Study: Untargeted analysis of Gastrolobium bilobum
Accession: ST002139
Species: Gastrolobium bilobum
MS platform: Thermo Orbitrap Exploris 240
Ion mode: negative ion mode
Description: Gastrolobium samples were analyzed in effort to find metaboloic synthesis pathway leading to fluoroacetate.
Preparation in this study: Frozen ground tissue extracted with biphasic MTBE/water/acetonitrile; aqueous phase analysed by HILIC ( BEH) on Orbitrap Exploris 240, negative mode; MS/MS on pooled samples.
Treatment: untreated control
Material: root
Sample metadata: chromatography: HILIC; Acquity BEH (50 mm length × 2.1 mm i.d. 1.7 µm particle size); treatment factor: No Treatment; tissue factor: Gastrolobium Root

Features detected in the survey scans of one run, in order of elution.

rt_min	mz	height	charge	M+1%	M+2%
1.16	359.0600	1.0e5	-	-	-
1.16	182.8968	4.4e4	-	-	-
1.17	388.9924	1.2e5	-	-	-
1.17	405.0064	6.3e4	-	-	-
1.17	163.9288	4.8e4	-	-	-
1.17	203.0738	4.4e4	-	-	-
1.17	342.9871	2.5e5	-	-	-
1.17	457.0487	6.7e4	-	-	-
1.17	607.0390	5.9e4	-	-	-
1.17	358.0588	4.4e5	-	-	-
1.17	322.9867	7.0e4	-	-	-
1.17	391.1359	2.3e5	1	28	-
1.17	339.0931	1.6e5	-	-	-
1.17	360.9982	5.8e4	-	-	-
1.17	291.0833	5.5e4	-	-	-
1.18	308.0740	1.0e5	-	-	-
1.18	102.9488	1.3e5	-	-	-
1.18	299.9190	5.6e4	-	-	-
1.18	258.9159	1.5e5	-	-	-
1.18	184.9929	5.8e4	-	-	-
1.18	212.0412	5.6e4	-	-	-
1.18	278.0356	4.5e4	-	-	-
1.18	147.0663	2.0e5	-	-	-
1.18	328.0786	4.8e4	-	-	-
1.18	68.0142	4.8e4	-	-	-
1.18	248.8872	4.4e4	-	-	-
1.19	162.9399	5.7e4	-	-	-
1.19	216.8833	5.7e4	-	-	-
1.19	171.0298	5.0e4	-	-	-
1.19	68.9957	1.2e5	-	-	-
1.19	248.9219	1.0e5	-	-	-
1.19	275.9060	7.9e4	-	-	-
1.19	79.0176	4.5e4	-	-	-
1.19	280.0311	6.3e4	-	-	-
1.19	192.8406	5.7e4	-	-	-
1.19	501.1014	4.9e4	-	-	-
1.20	326.9033	4.7e4	-	-	-
1.20	121.0394	4.6e4	-	-	-
1.20	496.1098	4.8e5	1	27	-
1.20	197.9632	8.2e4	-	-	-
1.20	533.0389	4.5e4	-	-	-
1.21	276.0361	9.7e4	-	-	-
1.21	213.9165	4.8e4	-	-	-
1.21	89.0244	5.4e5	-	-	-
1.21	303.0834	2.5e5	-	-	-
1.21	419.9983	1.3e5	-	-	-
1.21	190.8585	9.0e4	-	-	-
1.21	161.8845	6.3e4	-	-	-
1.21	124.9840	1.3e5	-	-	-
1.21	168.8871	1.3e5	-	-	-
1.21	386.0182	7.8e4	-	-	-
1.21	181.0142	7.7e4	-	-	-
1.22	243.8992	4.7e5	-	-	-
1.22	508.1097	1.7e5	1	29	-
1.22	175.9812	9.3e4	-	-	-
1.22	392.9795	3.1e5	1	18	38
1.22	212.8848	2.8e5	-	-	-
1.22	445.1140	1.9e5	1	29	-
1.22	186.8976	1.9e5	-	-	-
1.22	240.9021	1.5e5	-	-	-
1.22	239.9035	1.2e5	-	-	-
1.22	421.9989	8.7e4	-	-	-
1.22	375.9895	7.2e4	-	-	-
1.22	163.9288	5.7e4	-	-	-
1.22	242.8993	5.2e4	-	-	-
1.22	369.9548	5.2e4	-	-	-
1.22	365.9605	4.7e5	1	15	60
1.22	224.9088	3.2e5	-	-	-
1.22	245.8948	1.9e5	-	-	-
1.22	265.8773	9.7e4	-	-	-
1.22	292.8963	6.8e4	-	-	-
1.22	279.9601	6.3e4	-	-	-
1.22	170.8842	5.1e4	-	-	-
1.22	403.0083	4.7e4	-	-	-
1.22	185.8656	2.8e5	-	-	-
1.22	199.8868	1.2e5	-	-	-
1.22	191.9321	7.1e4	-	-	-
1.22	231.9250	5.3e4	-	-	-
1.22	385.8445	4.9e4	-	-	-
1.23	207.9186	3.0e5	-	-	-
1.23	213.8833	1.2e5	-	-	-
1.23	258.0255	5.9e4	-	-	-
1.23	306.9791	5.1e4	-	-	-
1.23	143.8652	1.1e5	-	-	-
1.23	195.9061	8.8e4	-	-	-
1.23	408.8232	5.3e4	-	-	-
1.23	342.8773	4.8e4	-	-	-
1.23	346.9784	4.7e4	-	-	-
1.23	191.8551	5.4e5	-	-	-
1.23	192.9287	1.3e5	-	-	-
1.23	182.8967	7.7e4	-	-	-
1.23	225.9780	4.7e4	-	-	-
1.23	245.9842	2.5e5	-	-	-
1.23	215.8807	1.2e5	-	-	-
1.23	188.8947	7.7e4	-	-	-
1.23	195.8553	5.7e4	-	-	-
1.23	184.9929	5.5e4	-	-	-
1.23	148.9188	4.7e4	-	-	-
1.23	251.0204	4.4e4	-	-	-
1.24	197.8898	3.5e5	-	-	-
1.24	228.9047	4.5e4	-	-	-
1.24	141.8681	1.8e5	-	-	-
1.24	226.9093	1.0e5	-	-	-
1.24	210.8672	6.0e4	-	-	-
1.24	126.8810	4.7e4	-	-	-
1.24	188.9331	1.4e5	-	-	-
1.24	353.8490	5.8e4	-	-	-
1.24	238.8583	4.7e4	-	-	-
1.24	171.9469	7.1e4	-	-	-
1.24	526.1206	6.7e4	-	-	-
1.25	386.8413	2.3e5	-	-	-
1.25	349.8671	8.6e4	-	-	-
1.25	463.1247	7.8e4	-	-	-
1.25	486.7658	4.6e4	-	-	-
1.25	281.0514	1.5e5	-	-	-
1.25	170.8708	1.5e5	-	-	-
1.25	506.1879	8.8e4	-	-	-
1.25	189.0768	7.5e4	-	-	-
1.25	63.9926	5.3e4	-	-	-
1.25	261.8922	4.6e4	-	-	-
1.25	285.9085	7.8e4	-	-	-
1.25	194.9243	7.4e4	-	-	-
1.25	386.1306	7.2e4	-	-	-
1.25	159.8787	7.2e4	-	-	-
1.25	153.9000	7.1e4	-	-	-
1.25	144.9433	5.6e4	-	-	-
1.25	180.8996	1.7e5	-	-	-
1.25	197.8522	8.4e4	-	-	-
1.25	335.8912	6.8e4	-	-	-
1.25	136.9098	6.7e4	-	-	-
1.25	145.9417	5.9e4	-	-	-
1.25	178.9204	5.2e4	-	-	-
1.26	366.8572	9.8e4	-	-	-
1.26	170.8332	6.4e4	-	-	-
1.26	90.0277	5.2e4	-	-	-
1.26	68.9958	1.6e5	-	-	-
1.26	273.0204	6.1e4	-	-	-
1.26	166.9937	4.9e4	-	-	-
1.26	172.8679	1.2e5	-	-	-
1.26	482.7892	5.8e4	-	-	-
1.26	162.8934	5.3e4	-	-	-
1.26	194.9886	5.2e4	-	-	-
1.26	188.9418	5.1e4	-	-	-
1.26	376.8124	7.8e4	-	-	-
1.26	326.8302	7.6e4	-	-	-
1.26	338.8592	5.9e4	-	-	-
1.26	168.8363	5.6e4	-	-	-
1.26	388.8414	5.2e4	-	-	-
1.27	188.9492	9.2e4	-	-	-
1.27	79.0176	4.4e4	-	-	-
1.27	190.8883	8.3e4	-	-	-
1.27	307.8560	5.9e4	-	-	-
1.27	135.0425	4.7e4	-	-	-
1.28	336.0937	2.6e5	-	-	-
1.28	391.0599	6.5e4	-	-	-
1.28	410.0516	5.3e5	-	-	-
1.28	246.1330	1.9e5	-	-	-
1.28	345.9867	1.2e5	-	-	-
1.28	281.1062	5.1e4	-	-	-
1.28	361.0887	4.5e4	-	-	-
1.29	362.8747	1.6e5	-	-	-
1.29	411.0552	7.5e4	-	-	-
1.29	308.1254	7.1e4	-	-	-
1.29	391.9922	6.4e4	-	-	-
1.29	284.0444	4.5e4	-	-	-
1.29	201.9970	9.9e4	-	-	-
1.29	227.0598	8.9e4	-	-	-
1.29	199.9418	8.7e4	-	-	-
1.29	82.9719	4.4e4	-	-	-
1.29	284.9316	7.1e4	-	-	-
1.29	302.0187	6.1e4	-	-	-
1.29	235.9190	5.1e4	-	-	-
1.29	218.9443	5.0e4	-	-	-
1.29	206.9153	3.2e5	-	-	-
1.29	119.0236	1.6e5	-	-	-
1.29	242.8921	1.2e5	-	-	-
1.29	297.0464	1.0e5	-	-	-
1.29	386.9900	8.4e4	-	-	-
1.30	208.9124	1.1e5	-	-	-
1.30	216.9156	9.6e4	-	-	-
1.30	244.8890	9.2e4	-	-	-
1.30	271.9080	4.4e4	-	-	-
1.30	257.9474	1.8e5	-	-	-
1.30	214.9178	1.4e5	-	-	-
1.30	269.9111	1.1e5	-	-	-
1.30	243.8813	5.3e4	-	-	-
1.30	277.8609	4.8e4	-	-	-
1.30	73.0295	3.0e5	-	-	-
1.30	68.9958	1.2e5	-	-	-
1.30	273.0020	6.8e4	-	-	-
1.30	279.8578	6.3e4	-	-	-
1.30	374.8744	6.2e4	-	-	-
1.30	282.9150	4.4e4	-	-	-
1.30	216.9441	5.5e5	-	-	-
1.30	288.9654	2.8e5	-	-	-
1.30	257.0279	1.5e5	-	-	-
1.30	388.8901	7.0e4	-	-	-
1.30	231.0122	1.9e5	-	-	-
1.30	274.9497	1.8e5	-	-	-
1.30	66.0098	8.7e4	-	-	-
1.30	296.9308	6.1e4	-	-	-
1.30	172.9543	5.9e4	-	-	-
1.30	221.9030	5.4e4	-	-	-
1.31	243.0122	9.1e4	-	-	-
1.31	185.0067	6.8e4	-	-	-
1.31	241.8842	6.5e4	-	-	-
1.31	281.0092	6.9e4	-	-	-
1.31	197.8080	6.3e4	-	-	-
1.31	261.9418	5.8e4	-	-	-
1.31	243.9317	2.3e5	-	-	-
1.31	227.8686	1.7e5	-	-	-
1.31	229.8656	1.1e5	-	-	-
1.31	207.0147	8.6e4	-	-	-
1.31	286.9998	2.2e5	-	-	-
1.31	189.0040	1.9e5	-	-	-
1.31	185.9262	1.8e5	-	-	-
1.31	142.0663	1.0e5	-	-	-
1.31	261.8924	9.9e4	-	-	-
1.31	363.1563	8.9e4	-	-	-
1.31	249.9423	5.8e4	-	-	-
1.31	262.9760	4.6e4	-	-	-
1.32	161.0091	7.7e4	-	-	-
1.32	177.0629	6.2e4	-	-	-
1.32	391.0601	5.9e4	-	-	-
1.32	202.9000	5.5e4	-	-	-
1.32	346.9786	5.3e4	-	-	-
1.32	308.1253	5.2e4	-	-	-
1.32	228.8764	1.6e5	-	-	-
1.32	159.0299	5.4e4	-	-	-
1.32	219.8455	4.6e4	-	-	-
1.32	257.8192	2.5e5	-	-	-
1.32	299.8661	8.1e4	-	-	-
1.32	297.8692	7.4e4	-	-	-
1.32	255.8222	2.5e5	-	-	-
1.32	194.8966	1.5e5	-	-	-
1.32	259.8162	9.6e4	-	-	-
1.32	283.0307	8.6e4	-	-	-
1.32	357.8803	6.5e4	-	-	-
1.32	283.0785	6.5e4	-	-	-
1.32	214.9964	4.9e4	-	-	-
1.33	192.8996	3.9e5	-	-	-
1.33	242.0154	9.6e4	-	-	-
1.33	230.8734	8.6e4	-	-	-
1.33	263.8894	8.5e4	-	-	-
1.33	189.0768	7.7e4	-	-	-
1.33	195.8110	6.8e4	-	-	-
1.33	200.9021	5.5e4	-	-	-
1.33	255.8953	1.1e5	-	-	-
1.33	242.0518	6.0e4	-	-	-
1.33	157.9314	5.0e4	-	-	-
1.33	187.9813	8.0e4	-	-	-
1.33	202.9285	3.3e5	-	-	-
1.33	348.8590	1.3e5	-	-	-
1.33	219.9186	1.0e5	-	-	-
1.33	215.8803	6.6e4	-	-	-
1.33	293.0130	6.3e4	-	-	-
1.33	224.0048	5.5e4	-	-	-
1.33	299.9192	4.9e4	-	-	-
1.34	260.9339	7.7e4	-	-	-
1.34	317.8304	5.4e4	-	-	-
1.34	197.8523	8.6e4	-	-	-
1.34	311.0562	7.7e4	-	-	-
1.34	325.1844	5.4e4	-	-	-
1.34	282.9151	4.8e4	-	-	-
1.34	360.8590	4.6e4	-	-	-
1.34	158.9388	4.4e4	-	-	-
1.34	68.9958	1.4e5	-	-	-
1.34	306.0160	5.7e4	-	-	-
1.34	245.9842	2.6e5	-	-	-
1.34	316.7392	1.5e5	-	-	-
1.34	212.8849	1.1e5	-	-	-
1.34	257.8923	6.1e4	-	-	-
1.34	161.8846	5.1e4	-	-	-
1.35	267.8480	5.8e4	-	-	-
1.35	195.8552	7.4e4	-	-	-
1.35	159.8868	7.3e4	-	-	-
1.35	256.0198	5.3e4	-	-	-
1.35	211.0248	5.2e4	-	-	-
1.35	267.0662	4.8e4	-	-	-
1.35	240.8553	4.7e4	-	-	-
1.35	366.8572	1.1e5	-	-	-
1.35	240.8709	4.4e4	-	-	-
1.36	237.0253	7.1e4	-	-	-
1.36	241.8989	3.0e5	-	-	-
1.36	190.8586	8.0e4	-	-	-
1.36	168.8872	7.2e4	-	-	-
1.36	542.1152	2.2e5	1	35	-
1.36	210.8673	4.9e4	-	-	-
1.36	248.0800	3.3e5	2	38	-
1.36	497.1674	9.4e4	-	-	-
1.36	270.9157	8.2e4	-	-	-
1.36	271.9212	6.4e4	-	-	-
1.36	281.9500	5.4e4	-	-	-
1.36	145.9417	5.3e4	-	-	-
1.37	191.8551	4.9e5	-	-	-
1.37	143.8652	1.1e5	-	-	-
1.37	186.8976	1.0e5	-	-	-
1.37	266.9193	9.9e4	-	-	-
1.37	159.8787	6.9e4	-	-	-
1.37	353.8489	4.7e4	-	-	-
1.37	458.1879	1.3e5	-	-	-
1.37	241.0723	9.6e4	-	-	-
1.37	275.8797	7.1e4	-	-	-
1.37	226.9092	7.0e4	-	-	-
1.37	261.0252	5.2e4	-	-	-
1.37	224.9087	2.7e5	-	-	-
1.37	239.9003	2.2e5	-	-	-
1.37	232.9392	1.6e5	-	-	-
1.37	349.8672	1.4e5	-	-	-
1.37	222.9102	1.1e5	-	-	-
1.37	249.9292	9.3e4	-	-	-
1.37	213.8831	6.0e4	-	-	-
1.37	240.8709	4.7e4	-	-	-
1.37	197.8898	5.5e5	-	-	-
1.37	279.0359	2.4e5	-	-	-
1.37	441.1979	2.0e5	-	-	-
1.37	141.8680	1.8e5	-	-	-
1.37	271.0047	1.8e5	-	-	-
1.37	338.8593	7.5e4	-	-	-
1.37	431.2204	6.9e4	-	-	-
1.37	186.9339	6.4e4	-	-	-
1.37	385.8450	4.6e4	-	-	-
1.38	212.8814	2.0e5	-	-	-
1.38	199.8868	1.8e5	-	-	-
1.38	207.9187	1.6e5	-	-	-
1.38	153.9000	1.1e5	-	-	-
1.38	268.9198	8.2e4	-	-	-
1.38	111.0088	4.5e4	-	-	-
1.38	275.9061	4.4e4	-	-	-
1.38	253.0313	4.4e4	-	-	-
1.38	243.8993	9.5e4	-	-	-
1.38	225.0436	6.1e4	-	-	-
1.38	318.7373	5.3e4	-	-	-
1.38	157.0367	3.2e5	-	-	-
1.38	185.8657	2.7e5	-	-	-
1.38	220.0323	1.6e5	-	-	-
1.38	265.8772	7.6e4	-	-	-
1.38	486.7658	5.2e4	-	-	-
1.38	174.8649	6.4e4	-	-	-
1.39	311.0562	7.6e4	-	-	-
1.39	271.0294	5.2e4	-	-	-
1.39	267.0661	5.0e4	-	-	-
1.39	176.8174	5.0e4	-	-	-
1.39	80.0016	4.4e4	-	-	-
1.39	188.8615	1.4e5	-	-	-
1.39	234.7614	5.3e4	-	-	-
1.39	199.0247	5.3e4	-	-	-
1.39	512.1048	5.9e4	-	-	-
1.39	188.8877	5.0e4	-	-	-
1.39	161.8757	4.9e4	-	-	-
1.39	248.0800	2.8e5	2	33	-
1.39	138.8602	1.3e5	-	-	-
1.39	227.0532	6.3e4	-	-	-
1.40	118.9926	3.2e5	-	-	-
1.40	497.1676	7.4e4	-	-	-
1.40	79.0176	5.6e4	-	-	-
1.40	435.1297	5.5e4	-	-	-
1.40	199.8499	5.4e4	-	-	-
1.40	238.8583	8.4e4	-	-	-
1.40	211.0824	6.2e4	-	-	-
1.40	178.8152	9.0e4	-	-	-
1.40	431.2201	5.0e4	-	-	-
1.40	102.9488	1.2e5	-	-	-
1.40	201.0536	9.4e4	-	-	-
1.40	473.1451	8.9e4	-	-	-
1.40	212.8847	8.9e4	-	-	-
1.40	124.9840	5.1e4	-	-	-
1.41	482.7892	6.2e4	-	-	-
1.41	385.8453	5.3e4	-	-	-
1.41	307.8562	5.2e4	-	-	-
1.41	478.1567	2.5e5	1	21	-
1.41	461.1666	2.1e5	1	27	-
1.41	364.8723	7.4e4	-	-	-
1.41	451.1378	6.9e4	-	-	-
1.41	165.0768	6.0e4	-	-	-
1.41	163.9288	4.4e4	-	-	-
1.41	175.9812	6.4e4	-	-	-
1.42	197.9631	5.9e4	-	-	-
1.42	342.8772	4.8e4	-	-	-
1.42	591.2272	1.2e5	-	-	-
1.42	229.8742	5.9e4	-	-	-
1.42	549.2017	5.7e4	-	-	-
1.42	88.0040	5.3e4	-	-	-
1.42	487.1246	5.0e4	-	-	-
1.42	513.2107	3.1e5	1	29	48
1.42	456.1723	6.4e4	-	-	-
1.42	58.1382	4.5e4	-	-	-
1.43	199.0068	4.4e4	-	-	-
1.43	517.1353	9.4e4	-	-	-
1.43	421.1651	6.5e4	-	-	-
1.43	449.1090	2.5e5	1	26	-
1.43	473.1452	6.9e4	-	-	-
1.43	326.9034	6.5e4	-	-	-
1.43	227.0525	5.8e4	-	-	-
1.43	384.8461	5.7e4	-	-	-
1.43	387.8425	5.6e4	-	-	-
1.43	248.8872	5.6e4	-	-	-
1.43	146.9660	3.5e5	-	-	-
1.43	281.0454	1.1e5	-	-	-
1.44	93.0079	5.1e5	-	-	-
